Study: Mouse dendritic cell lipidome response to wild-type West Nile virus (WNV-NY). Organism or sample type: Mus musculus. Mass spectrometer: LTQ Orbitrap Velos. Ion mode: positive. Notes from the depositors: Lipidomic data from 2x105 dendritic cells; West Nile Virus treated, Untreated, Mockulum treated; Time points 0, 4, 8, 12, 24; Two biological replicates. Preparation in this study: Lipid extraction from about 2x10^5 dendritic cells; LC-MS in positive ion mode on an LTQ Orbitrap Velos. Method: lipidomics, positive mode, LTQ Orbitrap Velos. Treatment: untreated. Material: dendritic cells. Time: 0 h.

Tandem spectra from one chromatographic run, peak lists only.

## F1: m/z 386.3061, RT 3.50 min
Mz = np.array([196.1044,259.2141,264.1753,275.2368,276.2101,293.2220,294.2410,323.1745,331.1528,339.3727,341.2029,350.3387,354.1993,355.2037,368.2124,369.2950,370.2784,377.1235])
ab = np.array([6,6,8,11,100,17,29,84,29,22,92,29,9,10,44,92,7,11])

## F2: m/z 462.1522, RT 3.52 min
Mz = np.array([195.1993,268.2859,313.3007,361.2480,362.0255,372.2307,399.1502,417.3044,419.2171,426.3359,427.0183,433.2098,434.1931,439.0115,441.7612,444.1780,445.1071,445.7147])
ab = np.array([5,4,4,4,4,6,11,19,5,5,4,90,6,6,5,26,100,7])

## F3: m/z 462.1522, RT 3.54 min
Mz = np.array([202.9863,302.2213,370.2717,375.2877,376.9746,386.4408,409.0414,417.4080,418.1544,419.1340,421.0611,433.1876,433.9832,443.6907,444.4009,445.2419,445.9965,453.6944])
ab = np.array([4,3,9,3,10,4,7,8,8,6,4,100,5,5,28,69,5,4])

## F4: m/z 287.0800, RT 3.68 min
Mz = np.array([97.0058,98.9852,111.0215,125.0009,160.9779,162.9750,177.0692,222.9703,224.9678,287.0838])
ab = np.array([3,5,2,8,9,4,100,6,12,83])

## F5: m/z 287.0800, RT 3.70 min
Mz = np.array([133.0905,144.0100,176.9963,186.9560,213.0473,215.1478,223.0117,225.0976,227.0562,243.1037,245.1723,246.0620,253.1839,259.1510,269.2136,270.2652,271.0446,278.2357])
ab = np.array([4,3,100,4,4,4,8,15,4,11,7,4,4,15,29,13,6,5])

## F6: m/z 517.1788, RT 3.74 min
Mz = np.array([252.1574,267.3094,305.3438,380.4199,393.1634,409.1788,410.1809,455.1401,456.1465,470.0282,487.1679,500.1189,517.1779])
ab = np.array([1,1,1,1,1,14,2,14,2,1,4,1,100])

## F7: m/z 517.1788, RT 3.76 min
Mz = np.array([221.0117,308.7764,383.8936,409.2634,415.4293,437.0307,449.8026,455.1634,469.2288,471.4520,472.6895,473.5345,487.1358,488.2663,499.1799,500.1438,501.1700,508.7208])
ab = np.array([12,15,18,57,15,20,14,73,17,18,48,35,98,32,100,89,21,69])

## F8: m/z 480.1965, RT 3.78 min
Mz = np.array([395.1930,407.2834,424.1923,425.3341,433.2646,451.2116,452.0347,462.1545,463.1884,464.1813])
ab = np.array([5,3,29,3,6,100,4,10,76,7])

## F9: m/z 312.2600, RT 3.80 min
Mz = np.array([170.1513,171.1680,176.2223,178.9752,182.1901,183.0898,187.1801,207.1900,210.2400,211.9342,214.2514,253.2641,267.2556,270.2945,276.2746,277.2961,294.2432,295.1885])
ab = np.array([18,9,3,3,4,2,3,2,2,3,63,2,6,3,12,18,100,60])

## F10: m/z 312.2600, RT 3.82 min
Mz = np.array([170.0899,171.1049,182.2063,184.1395,197.2486,205.9445,207.1965,214.1391,252.2938,266.0474,267.2076,269.9867,277.2321,280.1712,283.3360,294.2134,295.1475,303.1146])
ab = np.array([16,12,2,3,6,3,3,50,3,3,3,3,18,4,3,100,44,3])

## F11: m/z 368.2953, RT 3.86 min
Mz = np.array([128.9547,142.0515,164.0707,181.0290,183.8010,198.1142,237.7891,268.9055,283.2328,290.1782,297.7589,327.0812,338.2705,350.1997])
ab = np.array([6,13,4,8,5,100,4,4,4,22,5,20,12,43])

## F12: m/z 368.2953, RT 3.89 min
Mz = np.array([181.1009,198.1675,250.2513,277.2036,290.1806,291.9976,305.2892,309.0635,310.0984,320.2709,323.2610,325.1343,327.1447,333.4038,338.3973,341.1615,350.3125,351.2348])
ab = np.array([4,19,4,3,9,4,8,4,7,3,16,4,32,3,9,6,100,27])

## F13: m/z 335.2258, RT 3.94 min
Mz = np.array([121.0297,128.9553,149.0248,317.2621])
ab = np.array([3,2,7,100])

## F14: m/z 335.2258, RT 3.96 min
Mz = np.array([148.9707,205.1102,223.1350,261.2150,277.3045,289.9228,292.9821,299.2355,303.3181,307.3024,317.2928,318.1942])
ab = np.array([17,27,17,3,4,2,2,4,6,3,100,6])

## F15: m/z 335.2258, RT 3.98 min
Mz = np.array([148.9767,205.0688,222.0868,223.1340,233.0687,251.2004,262.1523,263.2578,277.2197,289.2577,299.2635,303.2968,317.3195,318.1899,319.1073,320.6600,326.7321,327.3502])
ab = np.array([7,7,3,6,3,2,2,2,15,2,4,3,100,18,3,3,2,4])

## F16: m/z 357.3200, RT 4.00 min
Mz = np.array([115.1423,176.2173,194.1291,202.1902,211.1908,245.1738,269.1396,284.7525,292.2865,293.3185,294.3496,297.2908,311.1385,312.2794,313.3236,314.1224,339.0904,340.1965])
ab = np.array([10,7,36,30,82,16,11,5,23,10,43,13,8,100,11,8,39,41])

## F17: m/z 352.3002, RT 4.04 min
Mz = np.array([115.1061,181.0901,210.1784,257.2221,258.2395,274.1704,293.0455,294.3113,307.1322,308.2349,311.0243,320.1661,322.1422,323.2077,324.2360,329.9430,335.3615,342.8014])
ab = np.array([5,7,6,7,7,7,13,100,36,8,4,12,4,7,5,8,10,7])

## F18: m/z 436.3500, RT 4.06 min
Mz = np.array([211.0166,285.9055,322.1092,322.9284,323.9539,324.9619,325.7923,326.9176,351.2326,372.9498,380.1288,391.2280,395.1865,400.1527,414.3210,418.1688,419.2292,427.8251])
ab = np.array([3,2,3,5,4,7,3,4,6,8,11,100,2,2,3,15,9,3])

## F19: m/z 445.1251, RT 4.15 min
Mz = np.array([341.1302,381.1737,383.2017,400.0993,402.0881,408.1799,409.4438,410.3003,426.5240,427.2177,428.1127,429.1237,436.8899])
ab = np.array([6,3,2,5,5,3,3,3,5,14,15,100,9])

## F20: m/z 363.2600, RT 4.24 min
Mz = np.array([149.0636,225.1105,247.1418,248.1343,250.1577,265.1764,275.1640,278.9871,300.3254,304.1984,316.2790,317.3891,318.3957,335.2225,345.1776,346.2485,347.1752,354.2583])
ab = np.array([18,8,100,4,4,14,4,9,6,4,26,6,20,5,50,13,5,4])

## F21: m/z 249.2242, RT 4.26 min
Mz = np.array([109.1254,124.1186,135.1291,149.1246,151.1651,161.1211,163.0513,176.1727,189.1597,191.0962,193.1474,207.2024,213.0516,217.0402,221.2355,231.1328,232.2217,235.0920])
ab = np.array([5,15,8,8,6,17,8,12,9,6,13,9,5,6,6,100,13,6])

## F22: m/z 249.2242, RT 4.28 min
Mz = np.array([124.0913,135.0316,151.1702,162.9929,175.1009,176.2116,179.1586,189.1737,191.0951,193.2030,203.1179,207.0819,213.1295,217.1044,218.9517,221.2180,231.1959,232.1280])
ab = np.array([7,5,5,4,18,5,10,37,10,16,6,14,5,21,5,21,100,15])

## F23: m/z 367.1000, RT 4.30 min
Mz = np.array([189.0550,234.9873,251.1865,267.8363,275.2586,291.0677,294.2371,295.0775,303.9928,307.3395,308.9922,310.1019,322.1747,335.1422,339.2501,340.1000,349.2138,350.1871])
ab = np.array([2,2,3,2,2,3,17,3,2,4,100,5,3,12,4,35,31,8])

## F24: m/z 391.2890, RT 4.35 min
Mz = np.array([71.0877,113.0915,149.0108,167.0061,261.0331,279.1233,328.3747,346.2567,347.1888,359.2913,373.1988,373.9944,382.7059])
ab = np.array([16,37,95,26,27,100,3,5,4,9,24,5,3])

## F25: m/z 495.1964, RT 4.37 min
Mz = np.array([369.2632,387.1655,409.0767,433.1421,439.1632,465.1625,466.2047])
ab = np.array([3,5,16,10,8,100,3])

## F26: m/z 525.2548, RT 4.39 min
Mz = np.array([313.1223,369.1860,407.1059,424.1324,463.1684,480.1953])
ab = np.array([3,16,3,20,37,100])

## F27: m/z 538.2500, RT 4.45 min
Mz = np.array([281.1511,282.0734,283.0427,321.2781,452.8640,464.1884,475.2321,480.2423,481.1815,484.9363,493.2205,504.5380,505.2507,510.5056,519.9185,521.1124,522.0381,529.2079])
ab = np.array([11,7,11,2,3,2,3,100,9,2,4,5,22,2,12,64,8,8])

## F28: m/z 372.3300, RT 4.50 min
Mz = np.array([129.1400,147.0609,155.1689,172.2039,187.0433,259.2553,260.1886,272.1229,295.2157,302.0030,309.1654,317.2943,327.1956,336.1307,354.2414,355.1710,356.1852,357.1136])
ab = np.array([18,12,32,96,7,13,29,6,17,9,37,19,65,13,54,33,100,8])

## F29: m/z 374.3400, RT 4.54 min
Mz = np.array([201.1618,268.0768,273.1155,283.2500,286.2486,293.1923,294.0232,297.2410,311.2063,317.3673,318.1787,319.2618,329.2722,332.9766,340.1953,356.2839,357.0635,358.0160])
ab = np.array([11,8,5,9,5,23,7,7,50,15,40,13,100,6,8,19,25,15])

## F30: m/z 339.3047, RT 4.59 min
Mz = np.array([113.0720,316.8610,323.3190,330.9241,335.9343])
ab = np.array([26,41,23,100,25])

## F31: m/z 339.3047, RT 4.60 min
Mz = np.array([253.2494,255.1601,259.2890,263.1100,276.2293,279.2236,280.2645,283.2588,294.3148,295.2766,297.9535,303.3087,307.2518,309.2978,312.0421,321.2115,322.2099,323.1144])
ab = np.array([6,5,8,6,81,10,8,6,100,10,7,28,30,14,5,83,42,5])

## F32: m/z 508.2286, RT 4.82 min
Mz = np.array([108.0507,112.0966,122.0151,193.9483,195.0377,211.2663,351.0361,407.1057,407.2610,418.2156,463.1690,488.3934,503.4900])
ab = np.array([4,4,3,4,6,4,5,100,4,5,90,4,4])

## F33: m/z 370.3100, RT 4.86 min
Mz = np.array([197.1710,247.2997,253.1895,275.1343,284.3034,293.2394,311.2366,312.2556,314.2123,325.3053,327.3105,328.2069,328.9988,332.3618,334.3379,352.2075,353.2662,355.1024])
ab = np.array([24,9,30,16,12,57,10,21,29,100,30,29,13,12,28,42,41,9])

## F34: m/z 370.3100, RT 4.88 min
Mz = np.array([197.0715,253.1212,287.9168,293.2730,307.2306,312.2695,314.0213,324.3767,325.2708,327.2924,329.1553,334.3096,335.1438,338.1795,352.1965,353.2706,354.3289,362.2305])
ab = np.array([29,51,11,68,45,23,40,11,100,16,15,41,15,15,62,54,10,13])

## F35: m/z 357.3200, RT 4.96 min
Mz = np.array([109.1020,112.9118,155.1082,170.1201,172.1350,173.1187,186.1309,236.2831,277.2183,287.0070,294.2447,295.2302,311.3045,323.0218,329.3234,330.9229,357.3151])
ab = np.array([7,5,34,12,100,11,5,5,30,11,19,11,7,7,5,13,98])

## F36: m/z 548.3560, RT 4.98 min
Mz = np.array([319.1131,373.1586,375.1759,391.1707,409.1813,417.2222,429.2232,431.2389,447.2332,465.2444,485.2875,501.3711,503.2967,509.8484,521.3073,548.3560])
ab = np.array([13,9,39,93,27,3,10,23,100,49,8,4,40,2,28,64])

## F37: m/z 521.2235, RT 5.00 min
Mz = np.array([105.9234,109.0773,319.1122,320.1151,373.1571,374.1631,375.1753,376.1798,391.1693,392.1739,409.1816,410.1833,430.2251,447.2358,448.2384,466.2475,486.2874,504.1010])
ab = np.array([4,14,19,30,12,25,20,45,42,100,10,22,12,8,42,20,7,7])

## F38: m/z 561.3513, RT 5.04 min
Mz = np.array([263.1896,295.2040,354.8475,445.2643,463.2729,466.2444,475.4481,477.1539,485.2901,501.4031,503.3202,516.2986,526.4935,531.1653,532.2854,543.3547,544.4727,553.3336])
ab = np.array([9,10,10,12,12,8,9,19,8,15,24,33,18,64,13,100,46,12])

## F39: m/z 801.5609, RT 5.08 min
Mz = np.array([203.1211,219.1590,504.3257,511.3279,728.5675,738.9652,743.4486,757.2372,783.2300,784.5056])
ab = np.array([10,100,5,2,9,4,2,3,6,37])

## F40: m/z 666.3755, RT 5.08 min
Mz = np.array([215.1455,223.0542,271.2084,279.1174,335.1808,433.1589,453.1277,509.1905,565.2541,621.3168])
ab = np.array([4,4,8,9,10,7,9,44,14,100])

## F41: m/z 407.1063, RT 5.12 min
Mz = np.array([177.0529,239.0798,313.1950,321.1115,329.3656,347.0967,351.0271,377.0693,389.2814])
ab = np.array([7,2,3,6,2,4,100,11,4])

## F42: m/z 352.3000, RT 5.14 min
Mz = np.array([165.1273,194.0803,195.1451,208.0717,224.2283,238.3024,289.2595,292.2512,294.2958,306.3373,307.2632,309.2569,310.8126,317.3363,322.2507,324.2218,334.2599,335.3187])
ab = np.array([10,22,9,12,9,8,21,12,71,14,22,9,9,15,10,14,80,100])

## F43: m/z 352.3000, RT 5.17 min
Mz = np.array([180.1590,194.1312,195.1586,210.2170,235.0552,278.2311,282.2571,289.2840,294.2319,307.1129,309.2024,320.2518,320.9946,323.7164,324.3326,334.1987,335.1673,335.8332])
ab = np.array([6,34,8,31,7,18,25,20,85,49,5,18,8,16,7,69,100,8])

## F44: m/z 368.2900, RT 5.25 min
Mz = np.array([99.9457,133.0497,186.9023,198.1142,209.1905,211.9773,290.1787,332.2217,339.8441,350.1995])
ab = np.array([9,8,10,100,10,10,16,18,11,60])

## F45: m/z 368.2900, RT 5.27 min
Mz = np.array([141.8396,198.1444,212.0800,250.2154,256.2310,267.0967,290.3169,292.2650,305.2739,308.3290,309.2265,323.2721,327.2280,332.2047,337.3363,339.3334,350.3279,351.2964])
ab = np.array([5,23,6,8,6,5,8,5,10,6,13,26,16,6,6,5,100,36])

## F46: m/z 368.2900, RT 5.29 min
Mz = np.array([198.0648,226.2818,235.2169,251.9896,279.1875,308.3098,309.0888,310.2114,311.2368,323.1993,325.1837,326.3623,327.2397,332.2569,333.2798,336.2829,350.3481,351.2292])
ab = np.array([19,7,6,9,5,15,12,17,10,38,6,7,14,13,8,22,100,22])

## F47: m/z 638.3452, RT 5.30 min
Mz = np.array([116.0538,156.8715,199.8958,247.9174,283.2667,337.0299,338.3020,338.7398,393.0890,394.0941,405.3841,415.9184,525.1797,526.1880,576.0343,581.2485,582.2510,585.9196])
ab = np.array([15,2,2,3,3,4,3,2,12,6,2,2,8,25,2,17,100,2])

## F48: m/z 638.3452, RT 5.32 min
Mz = np.array([372.9260,476.9340,526.2781,580.5731,581.2692,582.2712,583.1902,593.4493,620.4297,621.3714])
ab = np.array([3,2,8,2,17,100,9,3,7,17])

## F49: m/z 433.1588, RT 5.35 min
Mz = np.array([159.0815,215.0808,223.0246,244.9292,279.0753,321.0049,335.1903,377.0682,378.0448,415.1055])
ab = np.array([3,11,11,14,36,40,7,100,2,2])

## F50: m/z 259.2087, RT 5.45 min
Mz = np.array([131.1462,133.1167,143.1836,145.0774,147.1185,157.1448,159.1441,161.1737,163.1573,171.0836,175.1670,185.2059,199.2173,215.2054,227.1924,231.2153,241.1682,242.1081])
ab = np.array([4,4,4,5,4,3,14,17,5,3,21,9,6,4,7,10,100,3])

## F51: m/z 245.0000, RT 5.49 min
Mz = np.array([83.1115,137.1026,147.0128,149.1283,151.0814,160.1619,161.1871,163.0062,164.1744,175.2057,181.0679,183.1842,187.1513,189.1749,203.1140,217.2384,227.1961,228.1976])
ab = np.array([43,4,46,7,11,4,7,100,6,4,16,8,15,22,24,23,43,15])

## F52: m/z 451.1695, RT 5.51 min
Mz = np.array([198.9772,244.9581,387.1787,395.0596,433.1227])
ab = np.array([14,100,4,87,6])

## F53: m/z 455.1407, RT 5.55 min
Mz = np.array([154.0564,243.2593,249.1446,279.1067,337.0406,375.1206,377.1642,391.2047,392.3805,395.1099,397.6697,399.1304,409.3269,410.4990,419.4291,423.1985,437.2430,438.3580])
ab = np.array([8,7,11,8,10,62,23,10,10,9,12,14,26,13,10,8,100,34])

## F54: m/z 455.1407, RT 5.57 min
Mz = np.array([227.2677,298.3008,323.1631,337.1311,375.2209,377.1823,379.3252,391.1586,395.2688,399.1661,409.4026,410.1364,423.2756,427.1263,437.3489,438.3486,446.1598,449.1130])
ab = np.array([16,16,11,21,78,32,13,62,15,15,18,20,28,12,100,45,22,19])

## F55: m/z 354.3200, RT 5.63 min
Mz = np.array([103.0604,175.1604,176.1879,211.1997,223.1739,224.1087,267.0396,291.1989,294.3020,298.1727,308.3650,309.3113,319.2269,327.1763,332.3146,336.2815,337.2876,338.1572])
ab = np.array([100,54,3,5,5,6,24,16,8,3,16,38,17,4,4,55,70,4])

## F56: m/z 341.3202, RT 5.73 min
Mz = np.array([100.1316,100.1353,124.0494,223.2048])
ab = np.array([71,67,78,100])

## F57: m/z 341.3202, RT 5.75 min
Mz = np.array([251.2110,267.1855,269.2895,273.3206,277.2652,278.1897,281.2827,285.1104,294.2078,295.1694,296.3568,297.2557,305.3154,309.2552,313.1465,323.2671,324.3200,325.2796])
ab = np.array([9,5,24,4,5,91,5,5,4,4,15,4,7,11,4,100,20,6])

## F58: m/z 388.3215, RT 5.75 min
Mz = np.array([101.0608,141.1529,172.1347,175.0173,176.0208,231.0806,232.0839,243.1726,275.0710,276.0744,331.1341,332.1376])
ab = np.array([2,4,4,10,4,4,4,2,4,6,27,100])

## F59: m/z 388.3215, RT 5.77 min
Mz = np.array([243.1607,278.2003,294.1733,296.2274,325.1744,331.1184,332.0788,332.7013,343.2023,371.2591])
ab = np.array([6,16,3,38,4,32,100,5,20,2])

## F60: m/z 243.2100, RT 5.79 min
Mz = np.array([105.1228,109.0268,131.0315,133.0943,135.0279,145.0481,147.0715,149.0567,159.0759,161.1494,173.1127,173.9098,175.2042,187.1167,201.1002,215.1727,225.0890,226.2463])
ab = np.array([5,6,25,14,10,31,28,6,48,45,100,4,17,81,42,33,11,4])

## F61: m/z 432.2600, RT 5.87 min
Mz = np.array([215.1366,223.0658,245.0055,279.1180,321.0567,377.1270,386.3616,387.2293,387.8555])
ab = np.array([3,3,4,9,11,27,2,100,5])

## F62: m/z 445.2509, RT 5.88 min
Mz = np.array([257.0731,337.2303,341.0989,358.2642,373.1857,382.3942,385.2057,387.2860,399.1499,409.2722,412.3458,413.1371,426.0869,427.4098,429.0862,436.8354])
ab = np.array([2,7,4,2,3,2,2,6,2,8,2,6,2,12,100,3])

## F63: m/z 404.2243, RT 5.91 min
Mz = np.array([151.0858,168.1537,185.0773,247.0809,274.2685,293.3108,317.3798,323.2375,327.0742,341.2091,358.3851,359.2538,369.2444,372.2999,374.1631,376.2861,386.3480,387.3135])
ab = np.array([9,8,18,9,8,10,18,10,11,43,12,69,14,32,21,9,100,62])

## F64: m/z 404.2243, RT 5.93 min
Mz = np.array([158.0852,185.1523,273.1817,293.2920,297.1671,302.2703,315.0094,317.3176,327.1185,341.2571,344.1004,348.1237,359.2833,372.2068,375.2177,386.1966,387.2560,395.1971])
ab = np.array([27,31,16,20,16,13,15,21,15,61,20,15,79,28,13,100,94,18])

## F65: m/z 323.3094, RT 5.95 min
Mz = np.array([278.2557,279.2223,291.1801,305.2189,306.2175])
ab = np.array([100,4,2,12,13])

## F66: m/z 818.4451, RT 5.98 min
Mz = np.array([334.2944,344.0972,364.2762,432.0175,508.7565,539.5153,618.7858,632.5955,633.5632,737.6367,755.6544,771.5286,775.3765,782.9594,788.4609,800.3900,801.4419,805.1851])
ab = np.array([20,26,29,29,23,34,29,21,72,24,29,30,41,39,28,100,84,32])

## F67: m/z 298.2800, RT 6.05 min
Mz = np.array([139.1727,153.1857,171.2209,179.1887,183.2005,185.2034,193.1966,197.2082,199.2047,211.2115,225.2162,245.2904,263.2424,263.8946,281.2300])
ab = np.array([3,2,2,4,2,4,2,3,2,3,3,17,51,3,100])

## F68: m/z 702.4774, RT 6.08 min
Mz = np.array([245.1569,263.3104,297.6805,298.3232,316.3172,331.1461,387.2120,389.3393,390.4428,393.4106,442.4259,478.2816,605.6772,616.7427,617.4021,681.1721,684.5992,685.4984])
ab = np.array([3,4,6,23,100,4,27,4,3,3,4,6,3,3,6,5,6,4])

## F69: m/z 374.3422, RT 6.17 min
Mz = np.array([190.2391,255.1946,275.2494,276.2966,293.2813,302.0981,311.2352,318.2663,319.1166,328.1650,329.1465,332.2722,339.2231,342.2124,354.1812,356.2738,357.2364,358.1840])
ab = np.array([13,63,16,65,22,16,72,11,29,22,79,16,22,21,15,95,100,23])

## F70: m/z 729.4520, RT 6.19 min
Mz = np.array([261.2051,278.2708,279.2264,294.2435,296.1957,331.2225,332.0106,343.2625,386.2938,387.1886,664.4342,710.6854,711.5751,712.8982])
ab = np.array([3,23,15,2,42,22,3,10,3,100,6,5,7,2])

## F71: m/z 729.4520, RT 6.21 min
Mz = np.array([261.1945,277.3430,278.2252,279.2395,296.3403,331.1140,343.2357,386.3896,387.2076,414.2477,664.5203,669.6765,684.9963,693.4661,711.5521,718.1531])
ab = np.array([3,2,27,10,43,24,16,2,100,5,7,2,4,2,9,2])

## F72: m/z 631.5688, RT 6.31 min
Mz = np.array([199.0817,230.1003,245.2595,318.1467,451.3975,491.7370,555.4106,569.5623,573.2759,575.2131,586.4875,588.0816,595.2092,596.3298,599.2822,613.3400,614.3047,615.3281])
ab = np.array([27,5,6,5,5,8,6,6,5,7,7,6,5,10,7,54,100,12])

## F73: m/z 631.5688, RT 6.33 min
Mz = np.array([199.1022,244.2160,245.1915,409.2021,464.3815,531.2635,546.1276,568.4372,571.1497,573.3281,575.1680,588.2825,595.2390,596.3542,600.4272,613.4281,614.4035,615.1957])
ab = np.array([35,23,31,9,8,10,16,14,10,9,16,13,13,20,10,100,74,13])

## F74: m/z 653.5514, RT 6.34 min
Mz = np.array([106.9284,157.9221,165.1478,168.1759,197.2033,214.0407,221.1265,238.2278,243.2535,400.0097,460.7182,515.0569,518.0929,597.2256,637.2876])
ab = np.array([27,25,27,69,100,25,33,37,26,26,28,28,25,30,54])
